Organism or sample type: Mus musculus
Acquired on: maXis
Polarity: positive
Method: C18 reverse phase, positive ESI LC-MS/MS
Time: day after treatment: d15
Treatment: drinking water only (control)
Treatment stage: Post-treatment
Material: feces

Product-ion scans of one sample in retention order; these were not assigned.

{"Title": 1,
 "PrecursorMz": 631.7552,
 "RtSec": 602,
 "mass_to_charge": [361.212,389.242,409.255,419.252,424.263,447.284,453.285,482.303,482.805,511.319],
 "h": [582,683,583,1000,766,768,639,648,573,549]}

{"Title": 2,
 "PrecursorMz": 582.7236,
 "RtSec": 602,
 "mass_to_charge": [117.088,380.239,380.740,389.244,409.257,438.280,447.284,448.285,467.295,505.325],
 "h": [331,462,334,541,521,375,1000,356,427,500]}

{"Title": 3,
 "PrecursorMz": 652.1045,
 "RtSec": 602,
 "mass_to_charge": [351.216,389.241,447.281,505.320,563.362,637.398,648.748,649.409,649.659,649.916],
 "h": [665,744,717,738,659,870,855,972,1000,884]}

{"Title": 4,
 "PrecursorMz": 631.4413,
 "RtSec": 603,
 "mass_to_charge": [361.226,366.233,380.253,389.257,395.257,419.269,424.276,447.298,453.296,505.339],
 "h": [761,721,675,678,732,602,899,626,1000,756]}

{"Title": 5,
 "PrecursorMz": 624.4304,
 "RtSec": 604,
 "mass_to_charge": [108.086,175.136,233.180,371.238,419.266,447.296,518.846,540.011,622.036,624.430],
 "h": [22,28,28,18,20,27,18,44,165,1000]}

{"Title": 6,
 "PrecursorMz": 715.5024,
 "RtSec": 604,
 "mass_to_charge": [363.204,389.254,447.297,505.339,621.430,711.459,711.814,712.147,712.479,712.814],
 "h": [489,473,794,489,459,513,1000,855,490,554]}

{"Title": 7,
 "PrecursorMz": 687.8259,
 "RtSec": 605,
 "mass_to_charge": [117.096,175.142,380.258,389.269,447.309,497.345,505.357,563.397,621.442,687.826],
 "h": [10,9,10,13,10,9,10,9,10,1000]}

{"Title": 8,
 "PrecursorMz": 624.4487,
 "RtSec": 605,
 "mass_to_charge": [375.252,402.273,409.283,433.296,447.310,460.324,505.358,621.446,622.058,624.448],
 "h": [16,19,17,16,16,14,18,15,104,1000]}

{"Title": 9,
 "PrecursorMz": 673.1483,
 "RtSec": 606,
 "mass_to_charge": [117.096,347.218,375.254,389.269,482.331,505.353,579.404,621.444,671.464,673.147],
 "h": [13,14,14,15,13,28,13,16,17,1000]}

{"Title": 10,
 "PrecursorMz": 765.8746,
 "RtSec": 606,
 "mass_to_charge": [115.079,395.268,396.252,433.293,476.325,687.477,716.842,717.169,717.504,765.875],
 "h": [15,18,15,13,14,16,26,32,26,1000]}

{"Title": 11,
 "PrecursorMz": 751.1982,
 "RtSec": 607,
 "mass_to_charge": [117.096,461.308,468.317,477.316,526.360,702.165,702.496,702.832,703.169,751.200],
 "h": [15,15,16,16,15,31,59,64,22,1000]}

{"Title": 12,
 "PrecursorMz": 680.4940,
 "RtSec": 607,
 "mass_to_charge": [117.095,381.251,389.267,391.248,410.273,439.295,439.795,447.310,468.319,497.338],
 "h": [696,1000,674,642,860,680,621,713,724,784]}

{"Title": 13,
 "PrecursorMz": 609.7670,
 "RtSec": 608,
 "mass_to_charge": [117.095,380.253,389.265,438.305,447.307,448.307,467.821,505.352,563.391,609.766],
 "h": [15,22,26,13,32,19,13,27,17,1000]}

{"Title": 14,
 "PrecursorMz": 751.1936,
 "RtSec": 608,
 "mass_to_charge": [103.081,133.091,453.295,461.306,697.470,702.154,702.494,702.824,737.513,751.193],
 "h": [11,20,14,13,13,22,26,17,14,1000]}

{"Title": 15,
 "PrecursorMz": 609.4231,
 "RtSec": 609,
 "mass_to_charge": [175.137,313.205,331.214,389.257,429.290,447.303,496.335,505.343,563.385,609.423],
 "h": [11,11,15,32,12,18,14,16,25,1000]}

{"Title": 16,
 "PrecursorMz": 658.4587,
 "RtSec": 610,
 "mass_to_charge": [108.087,117.092,157.125,389.258,409.276,419.269,453.304,505.346,651.443,658.457],
 "h": [22,16,17,22,14,14,16,17,14,1000]}

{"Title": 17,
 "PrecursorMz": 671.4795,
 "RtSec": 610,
 "mass_to_charge": [389.257,405.254,409.273,446.290,447.299,475.315,505.343,521.339,563.387,621.426],
 "h": [773,502,500,719,1000,554,637,491,492,493]}

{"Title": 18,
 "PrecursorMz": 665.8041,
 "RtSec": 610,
 "mass_to_charge": [117.094,380.253,389.257,405.253,417.271,446.295,447.303,463.296,475.314,505.339],
 "h": [684,720,642,628,757,1000,776,573,727,757]}

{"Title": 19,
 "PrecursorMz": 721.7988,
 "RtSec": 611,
 "mass_to_charge": [99.079,117.087,361.213,419.251,424.257,505.319,672.768,673.098,673.432,721.798],
 "h": [18,21,16,17,17,16,21,46,39,1000]}

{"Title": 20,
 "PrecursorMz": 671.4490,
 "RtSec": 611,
 "mass_to_charge": [233.167,389.242,417.252,446.272,447.282,475.292,504.313,505.317,579.350,668.092],
 "h": [689,1000,887,719,897,656,823,823,699,935]}

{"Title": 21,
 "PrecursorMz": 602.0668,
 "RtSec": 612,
 "mass_to_charge": [117.088,313.189,380.234,389.240,409.252,429.267,438.276,447.280,467.297,505.323],
 "h": [354,435,545,708,1000,418,652,698,379,437]}

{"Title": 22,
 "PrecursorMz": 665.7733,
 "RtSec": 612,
 "mass_to_charge": [233.170,359.212,389.243,405.238,417.250,438.274,446.269,447.278,467.294,504.316],
 "h": [721,668,769,746,879,651,729,877,728,1000]}

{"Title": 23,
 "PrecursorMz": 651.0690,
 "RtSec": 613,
 "mass_to_charge": [117.083,366.204,389.222,395.222,409.235,419.230,424.238,447.260,453.262,482.782],
 "h": [604,560,582,798,577,1000,840,771,756,600]}

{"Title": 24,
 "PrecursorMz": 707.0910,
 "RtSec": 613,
 "mass_to_charge": [117.082,395.219,431.248,482.279,658.062,658.394,658.730,659.066,675.144,707.091],
 "h": [18,24,20,22,19,38,57,30,19,1000]}

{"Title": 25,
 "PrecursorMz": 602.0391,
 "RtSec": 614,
 "mass_to_charge": [117.083,313.175,351.198,380.217,389.225,409.237,438.254,447.260,467.274,505.296],
 "h": [395,509,556,873,757,701,1000,649,771,601]}

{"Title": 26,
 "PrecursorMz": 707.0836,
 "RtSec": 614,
 "mass_to_charge": [117.081,419.226,482.265,511.296,658.055,658.388,658.722,659.049,679.399,707.083],
 "h": [13,13,23,11,16,18,45,13,11,1000]}

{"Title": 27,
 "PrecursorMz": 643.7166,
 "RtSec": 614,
 "mass_to_charge": [117.081,175.118,389.215,447.256,491.279,505.292,525.299,549.313,621.367,643.715],
 "h": [24,14,16,21,17,20,16,14,24,1000]}

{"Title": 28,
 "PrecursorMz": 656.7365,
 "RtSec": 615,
 "mass_to_charge": [117.082,389.217,409.235,424.237,438.250,447.256,453.254,511.295,593.337,621.366],
 "h": [791,891,944,698,665,1000,642,705,663,868]}

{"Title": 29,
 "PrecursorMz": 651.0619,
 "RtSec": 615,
 "mass_to_charge": [117.081,313.173,395.216,409.229,419.225,424.233,431.243,438.247,447.253,453.252],
 "h": [712,567,645,695,551,824,574,562,543,1000]}

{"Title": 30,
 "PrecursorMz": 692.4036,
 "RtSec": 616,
 "mass_to_charge": [117.079,175.119,233.155,446.239,447.253,643.373,643.712,644.035,679.389,692.403],
 "h": [18,20,17,24,23,19,39,27,21,1000]}

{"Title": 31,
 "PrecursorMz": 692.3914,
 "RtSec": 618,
 "mass_to_charge": [371.197,389.207,447.242,505.279,643.360,643.700,644.032,644.367,679.382,692.391],
 "h": [12,12,12,14,12,22,16,17,12,1000]}

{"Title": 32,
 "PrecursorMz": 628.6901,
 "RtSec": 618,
 "mass_to_charge": [117.079,351.187,380.203,389.206,447.242,496.277,505.277,563.313,621.353,628.689],
 "h": [20,20,15,42,29,15,22,24,23,1000]}

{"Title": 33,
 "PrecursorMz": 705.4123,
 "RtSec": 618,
 "mass_to_charge": [117.077,391.188,410.211,439.231,447.243,467.253,563.312,679.382,701.722,702.382],
 "h": [870,965,805,839,1000,838,789,860,917,943]}

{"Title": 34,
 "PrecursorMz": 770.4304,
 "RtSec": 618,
 "mass_to_charge": [352.172,403.703,621.344,692.082,707.073,721.397,721.740,722.074,722.401,770.432],
 "h": [19,20,22,20,20,65,60,65,23,1000]}

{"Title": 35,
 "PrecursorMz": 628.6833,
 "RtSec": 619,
 "mass_to_charge": [313.161,331.170,389.203,409.216,438.234,447.240,505.275,563.310,621.343,628.683],
 "h": [19,16,37,14,21,34,19,16,24,1000]}

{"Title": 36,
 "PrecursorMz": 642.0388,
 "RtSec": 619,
 "mass_to_charge": [313.161,373.194,375.191,389.203,433.223,438.235,447.239,518.277,563.311,621.344],
 "h": [809,950,761,845,904,1000,579,600,686,981]}

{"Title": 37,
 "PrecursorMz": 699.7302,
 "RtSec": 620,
 "mass_to_charge": [313.162,352.172,381.187,410.208,439.227,467.245,468.241,497.261,677.372,677.707],
 "h": [609,699,618,1000,920,901,681,604,712,696]}

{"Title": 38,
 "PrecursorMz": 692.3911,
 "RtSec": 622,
 "mass_to_charge": [117.077,405.205,417.219,438.235,446.235,447.242,467.259,533.286,563.315,692.392],
 "h": [11,11,12,11,13,15,10,11,12,1000]}

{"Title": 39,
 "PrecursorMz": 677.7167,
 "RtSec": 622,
 "mass_to_charge": [389.209,424.221,447.245,467.255,482.260,505.276,593.324,621.349,629.357,677.717],
 "h": [10,11,12,10,9,11,9,13,9,1000]}

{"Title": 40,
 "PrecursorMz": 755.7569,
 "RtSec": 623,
 "mass_to_charge": [117.078,409.222,453.244,519.789,563.313,570.806,677.380,707.063,707.397,755.757],
 "h": [12,11,15,13,11,12,13,34,27,1000]}

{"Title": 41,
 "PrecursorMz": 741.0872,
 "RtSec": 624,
 "mass_to_charge": [419.218,461.246,490.270,667.356,692.058,692.393,692.728,693.071,693.392,741.089],
 "h": [17,19,19,15,29,39,42,14,15,1000]}

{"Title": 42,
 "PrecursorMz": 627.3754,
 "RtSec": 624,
 "mass_to_charge": [117.079,380.207,389.209,409.223,438.243,447.247,467.257,505.283,563.316,621.355],
 "h": [532,592,1000,945,457,953,682,753,847,912]}

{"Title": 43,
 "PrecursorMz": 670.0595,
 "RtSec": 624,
 "mass_to_charge": [361.183,366.192,389.210,395.209,409.222,419.218,424.230,438.241,482.259,511.281],
 "h": [623,630,588,718,637,598,778,1000,671,637]}

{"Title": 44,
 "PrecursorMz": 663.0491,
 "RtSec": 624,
 "mass_to_charge": [117.079,166.107,389.211,433.229,447.243,460.253,505.279,563.316,643.360,663.047],
 "h": [22,19,31,26,27,21,25,22,22,1000]}

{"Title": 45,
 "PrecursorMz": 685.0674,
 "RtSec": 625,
 "mass_to_charge": [117.079,388.202,405.203,438.239,446.239,467.261,621.349,662.707,663.379,663.716],
 "h": [630,623,581,563,1000,675,854,825,596,562]}

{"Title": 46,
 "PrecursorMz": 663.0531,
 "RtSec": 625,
 "mass_to_charge": [117.080,317.159,342.191,375.201,389.213,447.245,489.276,505.286,621.357,663.052],
 "h": [25,16,17,20,17,19,16,23,22,1000]}

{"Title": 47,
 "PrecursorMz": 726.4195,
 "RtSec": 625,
 "mass_to_charge": [133.076,175.115,482.275,511.790,677.388,677.725,678.058,678.393,722.889,726.421],
 "h": [17,14,21,13,45,54,52,38,17,1000]}

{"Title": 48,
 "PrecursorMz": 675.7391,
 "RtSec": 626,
 "mass_to_charge": [380.211,389.212,409.226,424.232,447.250,477.255,505.286,535.294,628.701,629.031],
 "h": [626,744,737,833,869,688,664,632,707,1000]}

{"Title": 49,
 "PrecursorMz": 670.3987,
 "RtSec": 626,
 "mass_to_charge": [175.117,389.213,395.212,395.716,419.225,438.245,447.248,453.248,482.267,629.033],
 "h": [534,697,681,499,690,1000,497,916,518,541]}

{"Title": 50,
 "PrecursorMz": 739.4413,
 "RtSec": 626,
 "mass_to_charge": [175.116,403.209,409.225,461.244,548.302,621.369,692.065,692.395,736.083,736.419],
 "h": [589,366,373,370,368,418,900,573,554,1000]}

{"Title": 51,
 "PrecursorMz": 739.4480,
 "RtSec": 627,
 "mass_to_charge": [133.074,380.210,432.231,438.250,461.251,505.290,692.410,735.757,736.087,736.430],
 "h": [571,641,643,646,595,581,848,766,616,1000]}

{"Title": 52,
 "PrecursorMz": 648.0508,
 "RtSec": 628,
 "mass_to_charge": [108.076,186.107,409.734,447.251,505.291,563.330,564.333,621.362,629.046,648.050],
 "h": [32,34,38,39,50,40,31,39,44,1000]}

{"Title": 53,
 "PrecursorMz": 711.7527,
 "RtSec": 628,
 "mass_to_charge": [115.064,117.082,505.293,563.333,662.724,663.062,663.395,663.725,692.398,711.753],
 "h": [18,20,19,18,42,51,63,33,19,1000]}

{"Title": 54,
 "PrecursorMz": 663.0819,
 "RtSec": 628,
 "mass_to_charge": [117.084,375.215,402.238,433.255,438.264,447.270,460.275,467.286,505.306,663.083],
 "h": [10,11,16,12,12,20,10,12,11,1000]}

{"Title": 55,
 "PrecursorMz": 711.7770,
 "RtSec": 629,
 "mass_to_charge": [389.231,447.270,453.270,475.278,621.386,662.748,663.074,663.416,663.746,711.778],
 "h": [21,18,19,32,20,31,37,31,25,1000]}

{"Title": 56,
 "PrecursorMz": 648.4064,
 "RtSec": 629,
 "mass_to_charge": [389.230,409.244,438.264,447.267,496.304,505.306,563.345,621.385,645.643,648.406],
 "h": [30,16,22,32,19,17,21,18,15,1000]}

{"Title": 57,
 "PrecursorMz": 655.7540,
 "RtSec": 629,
 "mass_to_charge": [380.227,389.230,402.238,409.248,431.255,438.268,447.267,460.275,489.295,496.803],
 "h": [646,699,875,770,993,686,746,732,1000,643]}

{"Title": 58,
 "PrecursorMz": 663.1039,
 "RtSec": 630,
 "mass_to_charge": [380.237,389.241,431.271,447.286,467.297,491.307,505.323,607.393,621.408,663.104],
 "h": [7,10,10,10,7,7,7,7,9,1000]}

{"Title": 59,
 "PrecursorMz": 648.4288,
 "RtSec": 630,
 "mass_to_charge": [389.244,438.280,447.283,496.316,505.323,563.363,621.408,645.665,645.911,648.428],
 "h": [21,12,25,15,20,13,18,13,14,1000]}

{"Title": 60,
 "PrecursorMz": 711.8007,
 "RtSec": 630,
 "mass_to_charge": [117.089,446.276,475.297,563.361,621.406,662.771,663.103,663.439,663.768,711.801],
 "h": [9,9,10,13,12,10,16,16,11,1000]}
